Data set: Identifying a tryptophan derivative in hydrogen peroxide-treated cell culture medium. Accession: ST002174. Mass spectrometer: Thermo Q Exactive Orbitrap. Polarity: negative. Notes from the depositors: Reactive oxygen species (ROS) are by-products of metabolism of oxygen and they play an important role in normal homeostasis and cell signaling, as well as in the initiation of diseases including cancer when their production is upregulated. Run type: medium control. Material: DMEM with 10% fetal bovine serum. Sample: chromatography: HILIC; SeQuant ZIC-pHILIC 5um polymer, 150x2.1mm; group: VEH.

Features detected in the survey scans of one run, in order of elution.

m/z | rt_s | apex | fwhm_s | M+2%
156.0633 | 531 | 5.2e4 | 18 | -
174.0614 | 531 | 2.9e4 | 16 | -
261.1465 | 531 | 2.4e4 | 14 | -
262.0285 | 531 | 2.2e4 | 17 | -
296.0508 | 533 | 2.9e4 | 18 | -
131.0352 | 534 | 2.1e5 | 5 | -
91.0389 | 534 | 8.1e4 | 8 | -
121.0811 | 534 | 4.2e4 | 16 | -
152.0014 | 535 | 3.1e4 | 21 | -
143.0339 | 537 | 2.9e4 | 32 | -
184.0623 | 537 | 2.9e4 | 20 | -
111.0189 | 538 | 8.3e4 | 26 | -
282.0845 | 538 | 6.1e4 | 15 | -
103.9979 | 542 | 6.0e4 | 146 | -
94.9630 | 544 | 6.6e4 | 13 | -
198.9798 | 544 | 3.3e4 | 23 | -
293.0383 | 545 | 4.9e4 | 14 | -
294.0352 | 545 | 2.5e4 | 13 | -
115.0584 | 546 | 1.5e5 | 14 | -
116.0618 | 546 | 1.4e5 | 14 | -
106.0601 | 546 | 4.5e4 | 39 | -
91.0389 | 548 | 7.2e4 | 14 | -
105.0183 | 549 | 8.7e4 | 22 | -
85.9985 | 549 | 2.1e4 | 14 | -
157.0511 | 550 | 1.8e5 | 15 | -
187.0621 | 550 | 5.7e4 | 15 | -
173.0462 | 550 | 4.0e4 | 14 | -
135.0302 | 550 | 2.8e4 | 8 | -
119.0352 | 550 | 2.5e4 | 14 | -
175.0619 | 552 | 1.2e5 | 8 | -
94.9625 | 552 | 7.7e4 | 11 | -
106.0200 | 552 | 5.8e4 | 13 | -
184.0622 | 552 | 4.2e4 | 5 | -
242.0797 | 552 | 4.0e4 | 17 | -
185.0827 | 552 | 3.4e4 | 8 | -
161.0462 | 553 | 5.3e4 | 15 | -
212.0230 | 553 | 3.0e4 | 24 | -
242.0409 | 555 | 1.1e5 | 25 | -
121.0284 | 555 | 7.5e4 | 71 | -
118.9172 | 555 | 7.1e4 | 13 | -
93.0179 | 555 | 4.8e4 | 39 | -
146.9650 | 555 | 2.7e4 | 48 | -
180.1104 | 557 | 6.4e4 | 17 | -
151.0602 | 559 | 7.4e4 | 14 | -
189.0898 | 560 | 2.1e5 | 16 | -
432.0097 | 560 | 8.0e4 | 13 | -
405.1048 | 560 | 6.5e4 | 16 | -
391.1551 | 560 | 6.4e4 | 17 | -
163.0393 | 560 | 6.2e4 | 17 | -
107.9331 | 560 | 5.5e4 | 77 | -
361.1411 | 560 | 4.8e4 | 10 | -
236.0239 | 560 | 4.5e4 | 18 | -
265.0443 | 560 | 4.3e4 | 18 | -
415.1323 | 560 | 4.1e4 | 18 | -
218.0221 | 560 | 3.8e4 | 20 | -
205.0824 | 560 | 3.7e4 | 20 | -
399.0970 | 560 | 3.2e4 | 12 | -
220.0463 | 560 | 3.2e4 | 20 | -
181.0633 | 560 | 3.1e4 | 14 | -
251.1262 | 560 | 2.9e4 | 17 | -
358.0036 | 560 | 2.4e4 | 22 | -
409.1240 | 560 | 2.2e4 | 14 | -
414.8764 | 560 | 2.1e4 | 21 | -
180.1093 | 562 | 8.2e4 | 5 | -
91.0390 | 562 | 7.0e4 | 16 | -
125.8981 | 562 | 6.7e4 | 70 | -
93.0178 | 562 | 4.8e4 | 8 | -
355.0313 | 562 | 4.5e4 | 14 | -
403.1774 | 562 | 3.8e4 | 14 | -
119.0492 | 562 | 3.8e4 | 17 | -
371.1681 | 562 | 3.0e4 | 12 | -
139.0061 | 562 | 2.9e4 | 66 | -
190.1409 | 562 | 2.9e4 | 12 | -
442.0368 | 562 | 2.5e4 | 14 | -
401.1822 | 562 | 2.2e4 | 17 | -
320.1108 | 564 | 2.5e4 | 9 | -
292.0692 | 564 | 2.2e4 | 22 | -
342.1198 | 564 | 2.1e4 | 13 | -
212.0753 | 565 | 2.0e5 | 21 | -
170.9961 | 565 | 7.9e4 | 123 | -
250.1310 | 565 | 3.6e4 | 11 | -
175.0716 | 565 | 2.7e4 | 21 | -
207.0294 | 565 | 2.3e4 | 14 | -
176.0935 | 565 | 2.2e4 | 25 | -
173.0810 | 566 | 4.5e4 | 8 | -
308.0131 | 566 | 3.3e4 | 28 | -
105.9349 | 568 | 1.2e5 | 72 | -
289.0590 | 568 | 1.1e5 | 19 | -
165.0185 | 568 | 9.9e4 | 122 | -
290.0624 | 568 | 5.5e4 | 19 | -
283.0785 | 568 | 4.8e4 | 12 | -
252.0682 | 568 | 4.1e4 | 22 | -
207.0884 | 568 | 3.4e4 | 16 | -
287.0523 | 569 | 8.1e4 | 22 | -
114.0290 | 569 | 7.1e4 | 21 | -
288.0555 | 569 | 5.5e4 | 21 | -
185.0826 | 571 | 2.5e4 | 9 | -
174.9614 | 573 | 3.7e4 | 110 | -
157.0511 | 574 | 2.1e5 | 24 | -
147.0667 | 574 | 1.6e5 | 34 | -
